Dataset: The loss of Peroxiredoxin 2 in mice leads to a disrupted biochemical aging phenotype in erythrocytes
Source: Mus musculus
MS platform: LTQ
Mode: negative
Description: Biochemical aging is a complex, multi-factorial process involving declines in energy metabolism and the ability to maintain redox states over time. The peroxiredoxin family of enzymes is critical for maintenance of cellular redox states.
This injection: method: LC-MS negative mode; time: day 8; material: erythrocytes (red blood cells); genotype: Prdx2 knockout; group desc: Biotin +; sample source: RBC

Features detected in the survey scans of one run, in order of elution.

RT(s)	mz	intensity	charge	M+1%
215	221.1	2.8e3	-	-
215	326.5	1.9e3	-	-
215	432.7	1.4e3	-	-
216	476.4	1.5e3	-	-
216	472.3	1.4e3	-	-
216	618.1	1.3e3	-	-
216	469.1	5.5e3	1	39
216	287.0	1.6e3	-	-
216	303.3	1.6e3	-	-
216	481.9	1.6e3	-	-
216	504.1	1.4e3	-	-
216	494.2	1.4e3	-	-
216	370.3	1.4e3	-	-
217	302.4	1.7e3	-	-
217	328.2	3.4e3	-	-
217	430.8	1.6e3	-	-
217	498.3	1.4e3	-	-
217	634.9	1.3e3	-	-
218	513.0	4.8e3	1	50
218	264.3	2.6e3	-	-
218	388.6	1.8e3	-	-
218	378.9	1.6e3	-	-
218	304.0	1.5e3	-	-
218	372.0	1.4e3	-	-
218	460.8	1.4e3	-	-
218	221.1	3.4e3	-	-
218	220.4	2.1e3	-	-
218	561.1	1.7e3	-	-
219	224.1	3.6e3	-	-
219	266.7	3.0e3	-	-
219	363.6	2.4e3	-	-
219	238.0	1.7e3	-	-
219	332.6	1.6e3	-	-
219	582.7	1.5e3	-	-
219	517.8	1.4e3	-	-
219	524.2	2.4e3	-	-
219	526.6	2.0e3	-	-
219	342.9	1.9e3	-	-
219	294.3	1.7e3	-	-
219	955.7	1.7e3	-	-
219	313.5	1.3e3	-	-
219	144.3	1.0e4	-	-
219	226.2	2.0e3	-	-
219	326.4	1.7e3	-	-
219	525.3	1.5e3	-	-
219	379.5	1.3e3	-	-
219	674.9	1.3e3	-	-
220	325.3	4.6e3	-	-
220	431.4	1.6e3	-	-
220	551.5	1.5e3	-	-
220	344.2	1.4e3	-	-
220	478.7	1.4e3	-	-
221	350.6	2.8e3	-	-
221	373.9	1.7e3	-	-
221	453.6	1.5e3	-	-
221	503.7	1.4e3	-	-
221	467.3	1.3e3	-	-
221	433.2	1.3e3	-	-
221	434.5	2.0e3	-	-
221	344.9	1.8e3	-	-
221	416.7	1.8e3	-	-
221	308.5	1.5e3	-	-
221	517.4	1.4e3	-	-
221	466.5	1.3e3	-	-
222	328.3	2.5e3	-	-
222	398.8	1.4e3	-	-
222	524.6	1.3e3	-	-
222	156.2	1.9e3	-	-
222	366.4	1.6e3	-	-
222	324.8	1.5e3	-	-
222	341.2	1.5e3	-	-
222	252.2	1.5e3	-	-
222	395.5	1.3e3	-	-
223	126.2	2.3e3	-	-
223	265.3	2.2e3	-	-
223	272.8	2.1e3	-	-
223	675.7	1.7e3	-	-
223	240.2	1.6e3	-	-
223	378.4	1.5e3	-	-
223	345.5	1.5e3	-	-
223	478.4	1.4e3	-	-
223	352.2	1.5e3	-	-
223	340.8	1.4e3	-	-
223	456.8	1.3e3	-	-
224	427.3	1.8e3	-	-
224	395.9	1.6e3	-	-
224	496.7	1.4e3	-	-
224	486.2	1.3e3	-	-
224	522.8	1.3e3	-	-
224	642.5	1.3e3	-	-
224	267.1	2.5e3	-	-
224	466.9	1.4e3	-	-
224	516.9	1.3e3	-	-
224	370.6	1.3e3	-	-
224	548.8	1.3e3	-	-
224	500.6	1.6e3	-	-
224	414.9	1.4e3	-	-
225	417.1	2.1e3	-	-
225	484.6	1.8e3	-	-
225	441.7	1.4e3	-	-
225	521.1	1.3e3	-	-
225	356.7	3.4e3	-	-
225	447.0	3.0e3	-	-
225	623.8	1.4e3	-	-
225	315.8	1.4e3	-	-
225	457.4	1.4e3	-	-
225	612.6	1.3e3	-	-
226	231.0	3.5e3	-	-
226	234.2	1.6e3	-	-
226	461.4	1.4e3	-	-
226	462.5	1.7e3	-	-
226	502.6	1.6e3	-	-
226	263.1	1.5e3	-	-
226	443.5	1.5e3	-	-
227	327.3	2.0e3	-	-
227	484.3	1.8e3	-	-
227	590.2	1.6e3	-	-
227	373.4	1.6e3	-	-
227	783.9	1.3e3	-	-
227	301.1	5.5e3	-	-
227	302.2	2.1e3	-	-
227	474.9	1.7e3	-	-
227	252.0	1.4e3	-	-
227	536.2	1.4e3	-	-
228	626.8	1.5e3	-	-
228	733.5	1.3e3	-	-
228	619.8	1.3e3	-	-
228	456.4	2.3e3	-	-
228	326.4	2.2e3	-	-
228	601.1	1.8e3	1	45
228	501.3	1.6e3	-	-
228	448.8	1.5e3	-	-
228	412.9	1.5e3	-	-
228	476.8	1.4e3	-	-
228	591.3	1.4e3	-	-
228	294.1	1.3e3	-	-
228	392.7	1.3e3	-	-
229	204.1	3.4e3	-	-
229	329.5	1.9e3	-	-
229	287.0	1.8e3	-	-
229	300.3	1.8e3	-	-
229	268.2	1.8e3	-	-
229	522.4	1.7e3	-	-
229	502.4	1.6e3	-	-
229	415.3	1.5e3	-	-
229	262.1	1.4e3	-	-
229	472.5	1.4e3	-	-
229	539.0	1.3e3	-	-
229	399.3	1.3e3	-	-
229	344.1	2.7e3	-	-
229	363.2	2.3e3	-	-
229	386.8	1.4e3	-	-
229	354.5	1.3e3	-	-
229	482.8	1.3e3	-	-
229	266.6	2.3e3	-	-
229	222.2	1.7e3	-	-
229	518.7	1.6e3	-	-
229	617.0	1.5e3	-	-
229	338.0	1.5e3	-	-
229	324.7	1.3e3	-	-
230	418.4	3.1e3	-	-
230	500.1	2.6e3	-	-
230	569.0	1.6e3	-	-
230	403.2	1.5e3	-	-
230	434.7	1.4e3	-	-
230	361.1	1.3e3	-	-
230	343.1	2.0e3	-	-
230	267.3	2.0e3	-	-
230	345.3	1.7e3	-	-
230	408.6	1.6e3	-	-
230	468.6	1.6e3	-	-
231	342.3	1.9e3	-	-
231	465.3	1.3e3	-	-
231	366.3	1.5e3	-	-
231	623.8	1.5e3	1	53
231	455.7	1.4e3	-	-
231	380.4	1.4e3	-	-
231	428.2	1.4e3	-	-
232	440.5	3.5e3	-	-
232	267.0	2.6e3	-	-
232	378.6	2.1e3	-	-
232	385.4	2.0e3	-	-
232	367.6	1.7e3	-	-
232	314.1	1.6e3	-	-
232	493.6	1.6e3	-	-
232	446.6	1.5e3	-	-
232	512.3	1.4e3	-	-
232	118.2	3.1e3	-	-
232	313.2	3.1e3	-	-
232	261.1	2.7e3	-	-
232	363.4	2.5e3	-	-
232	250.3	2.5e3	-	-
232	338.7	1.8e3	-	-
232	516.6	1.6e3	-	-
232	288.9	1.6e3	-	-
232	506.8	1.3e3	-	-
233	122.4	1.6e4	-	-
233	313.0	3.6e3	-	-
233	247.0	1.8e3	-	-
233	741.7	1.5e3	-	-
